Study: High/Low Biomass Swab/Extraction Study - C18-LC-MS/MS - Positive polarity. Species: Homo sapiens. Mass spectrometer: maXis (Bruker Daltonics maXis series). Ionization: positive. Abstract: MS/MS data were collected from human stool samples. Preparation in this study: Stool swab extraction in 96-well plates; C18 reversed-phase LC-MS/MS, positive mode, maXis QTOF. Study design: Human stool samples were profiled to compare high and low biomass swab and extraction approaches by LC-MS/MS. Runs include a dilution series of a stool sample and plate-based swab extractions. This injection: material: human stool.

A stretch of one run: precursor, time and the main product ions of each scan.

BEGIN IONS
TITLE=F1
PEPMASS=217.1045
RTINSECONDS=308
127.109 201
143.070 205
149.130 228
158.077 265
165.020 211
176.097 211
185.096 248
204.123 205
209.121 221
217.108 999
END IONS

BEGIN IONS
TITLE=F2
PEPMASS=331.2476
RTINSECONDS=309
95.084 710
125.096 703
149.061 999
149.081 489
237.069 489
247.204 751
277.211 599
279.232 648
313.236 634
331.253 620
END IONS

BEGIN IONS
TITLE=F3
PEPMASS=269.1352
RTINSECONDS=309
172.095 103
186.112 137
199.098 71
204.029 72
205.098 79
209.151 80
233.114 72
251.200 68
267.153 123
269.134 999
END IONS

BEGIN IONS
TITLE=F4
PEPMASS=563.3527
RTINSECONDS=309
94.042 117
101.063 120
262.111 146
373.202 129
405.249 119
421.256 119
447.276 140
560.283 126
561.340 520
563.354 999
END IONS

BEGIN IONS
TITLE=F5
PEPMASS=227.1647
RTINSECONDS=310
99.046 843
112.083 758
114.093 747
123.118 734
151.117 758
186.063 782
193.029 927
209.153 987
209.194 999
210.154 819
END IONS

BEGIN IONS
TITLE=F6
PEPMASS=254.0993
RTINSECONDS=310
95.088 333
117.091 417
126.044 266
163.075 421
172.099 468
194.075 266
215.065 287
219.119 270
232.145 299
254.097 999
END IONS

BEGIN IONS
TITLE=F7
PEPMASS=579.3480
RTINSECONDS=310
164.982 197
233.081 197
250.148 199
343.258 212
354.162 210
463.268 217
563.357 251
577.336 979
577.377 388
579.352 999
END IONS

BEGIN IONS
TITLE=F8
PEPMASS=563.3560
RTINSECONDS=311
226.186 81
257.085 88
309.164 77
319.189 81
320.089 81
353.201 76
498.493 78
561.282 96
561.337 458
563.354 999
END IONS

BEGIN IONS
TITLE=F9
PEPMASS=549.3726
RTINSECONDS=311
113.100 203
173.140 219
177.113 270
237.133 200
261.109 206
337.103 305
337.241 227
526.997 240
547.364 967
549.375 999
END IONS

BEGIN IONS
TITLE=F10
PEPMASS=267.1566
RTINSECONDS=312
84.962 72
123.077 75
186.117 87
220.109 82
238.084 83
246.017 92
249.147 127
251.079 77
256.098 86
267.156 999
END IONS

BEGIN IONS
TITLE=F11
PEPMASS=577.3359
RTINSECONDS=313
133.091 394
233.081 399
261.107 886
327.196 453
337.107 699
351.179 389
435.221 438
437.253 497
575.305 989
577.344 999
END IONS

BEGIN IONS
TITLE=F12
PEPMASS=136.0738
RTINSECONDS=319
96.042 979
116.985 879
117.953 999
119.011 160
END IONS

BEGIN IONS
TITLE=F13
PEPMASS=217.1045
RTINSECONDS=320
127.075 176
151.970 185
153.089 185
176.098 341
194.155 204
195.048 179
195.111 392
197.111 182
204.113 230
217.104 999
END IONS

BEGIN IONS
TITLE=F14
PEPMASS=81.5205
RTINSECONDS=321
78.963 106
79.018 999
END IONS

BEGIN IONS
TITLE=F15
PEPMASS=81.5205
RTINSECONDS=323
79.018 999
END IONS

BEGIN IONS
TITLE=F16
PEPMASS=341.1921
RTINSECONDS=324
99.080 170
140.110 159
149.060 162
216.254 175
243.104 164
299.166 225
300.174 191
317.179 241
339.203 193
341.193 999
END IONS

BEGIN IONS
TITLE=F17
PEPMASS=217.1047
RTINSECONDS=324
93.071 275
98.036 285
134.042 241
176.095 299
185.104 364
195.114 316
204.072 238
213.078 231
215.048 241
217.107 999
END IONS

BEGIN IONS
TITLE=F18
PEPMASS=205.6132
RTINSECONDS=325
79.053 557
81.071 547
143.053 615
150.074 634
159.068 615
165.109 759
175.081 913
182.121 653
185.104 999
203.111 663
END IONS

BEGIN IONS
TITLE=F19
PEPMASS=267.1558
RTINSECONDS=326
87.045 133
137.133 121
161.067 113
164.071 130
165.130 117
170.054 137
199.101 117
224.113 130
249.144 146
267.158 999
END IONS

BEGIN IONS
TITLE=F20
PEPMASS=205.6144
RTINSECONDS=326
88.052 459
99.048 466
108.051 496
114.094 518
120.991 459
152.057 488
161.062 481
176.101 703
185.100 725
194.109 999
END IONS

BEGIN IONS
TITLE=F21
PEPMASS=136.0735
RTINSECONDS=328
95.066 414
97.989 359
98.969 328
116.003 351
136.074 999
END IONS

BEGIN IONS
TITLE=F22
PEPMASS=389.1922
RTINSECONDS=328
85.068 248
211.072 295
237.158 279
268.139 291
341.130 381
351.179 405
364.154 409
375.186 260
387.218 346
389.190 999
END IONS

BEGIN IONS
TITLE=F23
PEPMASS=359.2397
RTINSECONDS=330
97.097 122
120.089 127
163.077 156
169.083 127
170.152 152
174.944 138
189.118 127
293.170 131
300.062 134
359.239 999
END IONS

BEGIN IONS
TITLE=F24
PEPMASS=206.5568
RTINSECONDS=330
105.035 999
106.036 104
160.990 289
161.997 46
177.036 50
179.001 292
195.049 478
196.052 83
197.010 139
204.056 97
END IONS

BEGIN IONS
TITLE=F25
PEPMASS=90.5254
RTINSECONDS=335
79.016 558
88.021 999
90.528 620
END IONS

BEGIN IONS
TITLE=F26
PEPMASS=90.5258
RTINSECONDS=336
79.017 381
88.022 999
88.078 276
END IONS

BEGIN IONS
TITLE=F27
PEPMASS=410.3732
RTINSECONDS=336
149.057 145
161.128 123
198.182 114
250.179 134
348.324 145
349.328 140
367.368 183
376.321 435
377.324 130
410.376 999
END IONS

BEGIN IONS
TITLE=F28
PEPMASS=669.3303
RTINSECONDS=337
337.202 651
351.184 377
353.074 905
353.192 418
355.213 512
356.221 557
373.226 999
374.224 500
391.230 430
669.327 966
END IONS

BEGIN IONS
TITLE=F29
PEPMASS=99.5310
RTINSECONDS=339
87.004 999
88.024 848
97.032 342
END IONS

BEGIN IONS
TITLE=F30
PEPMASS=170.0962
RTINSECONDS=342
84.962 190
94.057 181
105.031 141
108.099 53
111.088 164
165.997 208
170.095 999
END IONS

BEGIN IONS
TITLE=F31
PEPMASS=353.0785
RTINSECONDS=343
91.052 426
160.055 466
253.144 420
259.215 433
261.124 400
313.182 693
331.197 999
332.197 393
351.215 533
353.074 773
END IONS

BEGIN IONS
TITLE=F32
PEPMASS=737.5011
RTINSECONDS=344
149.062 57
183.108 72
234.121 55
243.185 55
337.099 87
423.668 56
470.138 60
522.242 61
735.402 72
737.501 999
END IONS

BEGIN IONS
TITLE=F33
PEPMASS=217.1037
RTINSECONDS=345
105.031 508
157.021 153
158.096 204
160.988 263
178.035 160
187.117 158
195.049 283
195.113 335
204.124 175
217.105 999
END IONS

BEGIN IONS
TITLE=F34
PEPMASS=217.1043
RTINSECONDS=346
105.034 363
143.010 170
160.992 236
173.085 179
177.102 253
193.098 224
195.052 346
195.117 187
196.124 315
217.106 999
END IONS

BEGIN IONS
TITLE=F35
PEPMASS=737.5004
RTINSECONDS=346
184.110 135
217.105 131
337.103 189
425.254 189
477.017 131
579.311 137
632.530 133
734.332 161
735.425 165
737.502 999
END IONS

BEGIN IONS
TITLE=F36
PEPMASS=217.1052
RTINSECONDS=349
88.070 227
159.090 249
183.102 216
186.106 380
194.108 216
195.053 238
195.115 435
196.117 428
197.010 289
217.106 999
END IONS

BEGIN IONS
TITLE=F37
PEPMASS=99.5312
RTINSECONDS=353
88.020 381
91.028 367
97.028 999
END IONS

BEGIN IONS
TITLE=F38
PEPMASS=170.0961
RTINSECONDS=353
84.960 213
99.044 151
110.051 218
123.080 322
127.890 180
133.100 265
141.054 237
143.086 133
166.041 265
170.097 999
END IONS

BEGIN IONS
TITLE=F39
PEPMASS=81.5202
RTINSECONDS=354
76.426 34
79.017 999
79.515 331
END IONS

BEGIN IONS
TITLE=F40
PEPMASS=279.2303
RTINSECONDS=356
95.088 779
123.113 765
125.073 908
133.104 700
148.124 869
149.023 765
149.060 843
232.936 714
236.152 999
243.211 818
END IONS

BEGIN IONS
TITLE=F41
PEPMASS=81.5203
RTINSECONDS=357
79.016 999
END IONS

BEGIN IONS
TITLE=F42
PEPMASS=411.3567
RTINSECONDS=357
109.100 456
173.124 483
206.013 382
212.200 402
254.113 476
315.079 422
363.195 422
371.176 456
376.323 436
411.363 999
END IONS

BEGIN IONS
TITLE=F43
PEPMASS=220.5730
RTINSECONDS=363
80.078 390
105.035 919
106.037 260
130.980 295
150.982 629
160.989 575
169.002 305
179.000 539
209.065 999
215.021 405
END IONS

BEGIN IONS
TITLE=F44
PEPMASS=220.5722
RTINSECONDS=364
105.032 999
108.973 323
151.071 286
160.993 427
163.113 333
179.004 276
180.000 297
197.014 520
209.067 572
210.030 286
END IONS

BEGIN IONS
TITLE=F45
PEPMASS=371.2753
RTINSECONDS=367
219.099 190
237.120 146
241.177 137
298.133 135
318.192 151
346.207 137
351.701 180
355.181 127
369.291 127
371.277 999
END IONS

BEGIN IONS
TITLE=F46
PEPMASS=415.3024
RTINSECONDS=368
113.132 94
119.087 92
124.081 99
163.105 122
233.091 92
352.701 107
359.043 132
406.775 96
413.241 109
415.304 999
END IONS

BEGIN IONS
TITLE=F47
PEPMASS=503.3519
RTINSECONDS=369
177.118 164
265.138 97
287.199 112
339.273 96
401.249 96
409.084 96
425.742 103
500.767 109
501.325 143
503.353 999
END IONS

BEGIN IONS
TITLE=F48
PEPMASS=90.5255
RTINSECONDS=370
79.016 525
87.288 533
88.023 999
88.109 186
90.526 152
END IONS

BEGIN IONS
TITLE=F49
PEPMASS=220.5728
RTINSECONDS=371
98.010 108
105.033 798
109.102 110
112.971 108
160.990 315
179.001 201
197.011 181
209.065 999
218.070 415
219.068 117
END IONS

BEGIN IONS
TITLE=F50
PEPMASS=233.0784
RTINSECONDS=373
105.033 698
105.048 227
160.991 406
172.098 246
179.002 173
200.055 203
209.063 495
215.019 169
218.077 195
233.078 999
END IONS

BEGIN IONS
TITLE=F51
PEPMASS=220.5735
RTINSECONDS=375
105.034 999
106.038 480
130.980 220
163.078 334
179.002 779
191.059 224
197.013 508
209.063 942
215.022 459
218.066 384
END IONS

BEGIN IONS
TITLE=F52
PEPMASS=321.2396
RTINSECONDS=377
97.097 103
135.068 103
231.137 101
239.131 111
247.104 128
277.077 128
281.233 95
290.198 134
297.101 97
321.237 999
END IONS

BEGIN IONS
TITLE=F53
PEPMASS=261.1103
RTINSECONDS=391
83.084 70
87.064 71
124.085 71
156.958 64
177.966 92
178.066 70
207.136 120
248.155 70
257.149 71
261.114 999
END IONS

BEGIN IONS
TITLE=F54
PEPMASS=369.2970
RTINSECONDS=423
99.992 71
260.170 81
277.186 68
324.299 91
325.195 64
337.195 85
346.056 64
351.354 71
367.365 145
369.296 999
END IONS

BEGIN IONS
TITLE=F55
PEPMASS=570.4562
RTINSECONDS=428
133.086 470
172.116 390
177.115 291
267.155 533
326.196 511
397.308 287
481.313 300
554.433 372
568.472 314
570.460 999
END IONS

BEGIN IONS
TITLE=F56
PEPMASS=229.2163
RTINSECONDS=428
85.099 782
105.039 782
137.042 868
139.116 868
151.146 999
172.095 767
173.153 970
198.128 811
211.091 767
212.090 796
END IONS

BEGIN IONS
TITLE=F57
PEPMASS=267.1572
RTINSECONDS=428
101.060 128
144.018 128
186.113 116
197.158 93
205.158 93
221.140 96
230.084 118
249.149 123
250.154 101
267.156 999
END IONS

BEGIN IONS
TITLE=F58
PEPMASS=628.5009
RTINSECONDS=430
103.076 214
127.149 186
223.155 182
325.199 284
353.354 221
371.234 210
450.757 193
539.017 221
626.305 200
628.502 999
END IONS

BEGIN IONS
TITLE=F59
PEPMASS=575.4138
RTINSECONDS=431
172.101 148
261.111 276
285.093 167
286.963 148
318.174 140
338.099 204
357.011 148
365.131 231
385.191 162
575.412 999
END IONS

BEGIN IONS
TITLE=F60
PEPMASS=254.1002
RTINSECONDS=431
87.045 122
88.081 90
105.047 87
147.117 91
163.069 90
172.097 502
173.096 143
194.113 90
239.129 93
254.099 999
END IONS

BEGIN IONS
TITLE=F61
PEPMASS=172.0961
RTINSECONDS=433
97.099 550
109.104 449
112.060 533
127.089 440
128.041 42
155.103 449
160.989 525
172.098 999
END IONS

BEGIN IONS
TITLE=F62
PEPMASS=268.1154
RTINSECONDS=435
101.063 468
167.080 439
172.096 574
186.115 999
187.117 560
208.116 418
211.203 616
229.215 489
253.996 460
268.114 659
END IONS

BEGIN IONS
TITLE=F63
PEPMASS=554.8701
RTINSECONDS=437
157.103 108
215.144 320
262.114 139
291.212 120
333.828 127
447.303 161
537.427 159
543.907 108
553.353 116
554.867 999
END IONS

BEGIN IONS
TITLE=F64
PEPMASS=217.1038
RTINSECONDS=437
95.047 256
130.982 214
156.175 235
158.079 194
159.005 188
172.092 251
180.147 131
217.103 999
END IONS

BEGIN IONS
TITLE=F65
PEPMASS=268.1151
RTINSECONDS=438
85.099 271
123.126 275
172.097 994
176.119 289
186.111 476
212.093 275
229.217 271
236.156 280
249.145 345
268.117 999
END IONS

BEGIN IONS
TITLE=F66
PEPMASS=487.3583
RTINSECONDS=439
129.100 147
133.086 130
149.140 147
155.051 130
213.093 138
250.157 149
298.109 123
337.730 123
485.345 209
487.363 999
END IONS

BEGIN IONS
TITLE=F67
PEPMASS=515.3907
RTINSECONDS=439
143.108 226
189.928 208
208.859 226
303.004 226
353.201 200
395.329 200
417.739 211
477.317 230
513.271 197
515.388 999
END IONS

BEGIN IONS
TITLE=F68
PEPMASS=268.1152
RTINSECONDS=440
91.056 397
97.101 383
172.097 999
186.112 753
221.143 390
228.939 452
249.117 356
249.157 575
263.119 383
268.116 951
END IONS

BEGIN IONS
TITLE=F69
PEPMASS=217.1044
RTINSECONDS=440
144.952 133
158.074 204
161.108 270
172.001 122
172.100 255
175.953 138
180.144 153
183.097 306
184.116 219
217.105 999
END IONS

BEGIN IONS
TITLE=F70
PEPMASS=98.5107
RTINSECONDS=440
81.517 999
END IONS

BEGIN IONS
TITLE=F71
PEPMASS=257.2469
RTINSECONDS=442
85.103 628
173.153 951
197.150 870
200.089 612
212.148 951
217.061 806
228.110 854
239.147 757
241.171 999
245.154 983
END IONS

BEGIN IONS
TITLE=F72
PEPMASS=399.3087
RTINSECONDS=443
157.113 547
163.114 519
169.121 653
177.129 471
261.108 461
283.263 451
329.241 682
375.321 451
397.339 500
399.310 999
END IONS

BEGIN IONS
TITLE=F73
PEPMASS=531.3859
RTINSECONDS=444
102.067 471
137.112 429
146.115 500
177.115 492
217.082 422
233.180 436
322.901 485
350.267 436
529.367 703
531.382 999
END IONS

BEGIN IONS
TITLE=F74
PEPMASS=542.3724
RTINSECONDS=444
89.060 512
103.077 503
115.075 578
157.105 487
157.128 487
186.120 999
251.186 487
271.184 487
320.740 595
540.416 644
END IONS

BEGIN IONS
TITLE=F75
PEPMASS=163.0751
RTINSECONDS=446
102.055 594
105.033 999
117.964 353
124.094 474
128.962 474
142.120 474
163.077 594
END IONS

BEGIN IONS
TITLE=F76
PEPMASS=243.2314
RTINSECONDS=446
85.104 249
91.052 258
95.092 324
113.132 291
125.099 324
159.140 230
180.123 267
221.010 258
224.086 272
243.229 999
END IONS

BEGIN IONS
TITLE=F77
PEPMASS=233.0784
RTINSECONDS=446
87.043 38
130.085 54
172.098 191
173.100 234
175.092 44
186.112 57
188.092 53
191.086 41
207.076 45
233.079 999
END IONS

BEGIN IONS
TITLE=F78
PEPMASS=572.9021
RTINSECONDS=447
81.034 707
115.077 679
117.089 977
157.102 404
186.120 999
215.141 370
331.203 769
337.103 629
338.121 382
365.137 578
END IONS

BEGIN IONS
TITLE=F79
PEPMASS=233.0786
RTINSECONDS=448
86.057 42
86.098 46
109.913 40
130.062 40
138.100 33
172.097 237
173.103 55
173.831 53
188.089 40
233.079 999
END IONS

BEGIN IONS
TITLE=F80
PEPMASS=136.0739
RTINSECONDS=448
94.065 218
130.855 368
136.072 999
END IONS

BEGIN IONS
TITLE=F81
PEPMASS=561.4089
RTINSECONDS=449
101.065 392
108.084 999
117.090 911
166.124 484
204.154 383
325.192 317
325.249 339
537.988 308
559.419 546
561.404 295
END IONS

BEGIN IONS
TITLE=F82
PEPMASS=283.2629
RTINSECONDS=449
85.099 446
99.118 482
111.081 580
112.047 482
124.118 446
148.066 544
167.139 482
225.218 553
264.243 482
283.260 999
END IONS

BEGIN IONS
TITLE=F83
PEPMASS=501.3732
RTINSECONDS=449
101.059 263
186.106 207
186.125 190
224.142 194
240.094 200
261.108 622
325.242 183
326.272 187
408.051 187
501.373 999
END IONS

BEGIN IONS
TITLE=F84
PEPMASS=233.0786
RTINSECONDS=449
86.094 57
88.050 32
108.045 33
132.987 27
133.072 48
172.061 33
172.096 112
173.098 49
174.109 43
233.078 999
END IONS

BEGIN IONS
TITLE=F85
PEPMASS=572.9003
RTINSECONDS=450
99.078 504
117.091 912
157.105 647
175.132 861
186.122 999
244.163 535
261.107 479
337.107 699
365.136 560
447.290 489
END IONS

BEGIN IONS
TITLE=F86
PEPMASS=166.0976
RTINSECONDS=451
84.958 254
109.079 254
123.057 301
124.087 999
124.990 177
137.060 165
145.017 266
149.023 254
149.075 313
166.100 727
END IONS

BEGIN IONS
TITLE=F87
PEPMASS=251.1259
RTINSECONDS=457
97.993 886
109.100 709
124.083 838
135.101 548
147.059 999
147.119 741
196.110 644
226.033 677
235.245 628
239.057 725
END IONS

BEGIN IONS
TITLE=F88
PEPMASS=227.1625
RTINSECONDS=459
114.091 755
127.115 810
149.065 733
150.066 799
169.124 666
173.124 611
183.076 599
184.075 766
208.073 843
209.150 999
END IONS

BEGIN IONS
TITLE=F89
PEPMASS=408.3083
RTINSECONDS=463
125.135 375
174.036 399
207.176 345
221.174 446
222.173 369
250.180 999
251.174 369
257.018 440
266.172 547
399.212 404
END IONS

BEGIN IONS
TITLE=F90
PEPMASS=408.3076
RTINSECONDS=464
90.978 203
136.078 206
164.106 203
221.175 999
236.185 227
250.177 846
251.183 242
266.172 221
356.268 206
363.307 329
END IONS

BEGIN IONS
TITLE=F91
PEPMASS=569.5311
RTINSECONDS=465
87.041 48
115.076 53
117.038 52
150.096 52
204.151 51
317.246 57
331.306 50
373.225 49
540.264 54
569.532 999
END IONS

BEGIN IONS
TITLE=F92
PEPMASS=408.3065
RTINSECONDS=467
81.018 441
183.119 248
221.174 616
250.180 999
251.179 360
266.175 356
267.195 279
360.331 329
382.274 271
406.327 414
END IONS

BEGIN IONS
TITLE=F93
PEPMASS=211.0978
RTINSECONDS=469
85.099 224
97.991 220
105.032 605
109.102 229
130.087 251
149.060 999
150.060 251
151.073 251
175.099 273
176.098 242
END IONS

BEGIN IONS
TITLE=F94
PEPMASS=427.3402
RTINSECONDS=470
98.916 160
152.060 203
239.146 174
299.181 160
391.083 216
408.281 200
425.285 265
425.319 187
425.358 206
427.335 999
END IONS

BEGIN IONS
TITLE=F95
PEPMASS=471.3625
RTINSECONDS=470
172.095 404
187.114 410
233.085 470
233.173 417
261.109 999
262.114 397
270.076 549
283.153 450
469.374 503
471.364 840
END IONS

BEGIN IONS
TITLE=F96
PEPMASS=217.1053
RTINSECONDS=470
157.073 246
158.085 340
162.099 134
171.116 329
172.095 474
176.101 218
199.084 56
200.067 363
203.141 229
217.107 999
END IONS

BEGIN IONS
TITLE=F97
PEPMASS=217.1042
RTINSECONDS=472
87.043 173
136.071 152
158.076 176
164.117 176
172.103 197
178.085 128
190.112 128
198.109 156
206.160 100
217.106 999
END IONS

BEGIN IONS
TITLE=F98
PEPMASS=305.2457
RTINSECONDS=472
80.953 933
107.078 649
117.093 899
153.028 766
154.127 699
271.132 732
282.026 999
286.276 583
288.146 749
289.149 766
END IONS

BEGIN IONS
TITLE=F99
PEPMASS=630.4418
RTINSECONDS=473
99.082 479
117.090 906
157.099 552
175.135 999
186.125 822
215.144 677
233.175 689
244.165 580
273.188 628
291.721 500
END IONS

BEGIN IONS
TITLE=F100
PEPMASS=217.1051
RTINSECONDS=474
80.947 233
144.099 264
154.992 269
160.085 211
172.087 211
173.093 216
176.116 251
177.115 269
198.134 242
217.103 999
END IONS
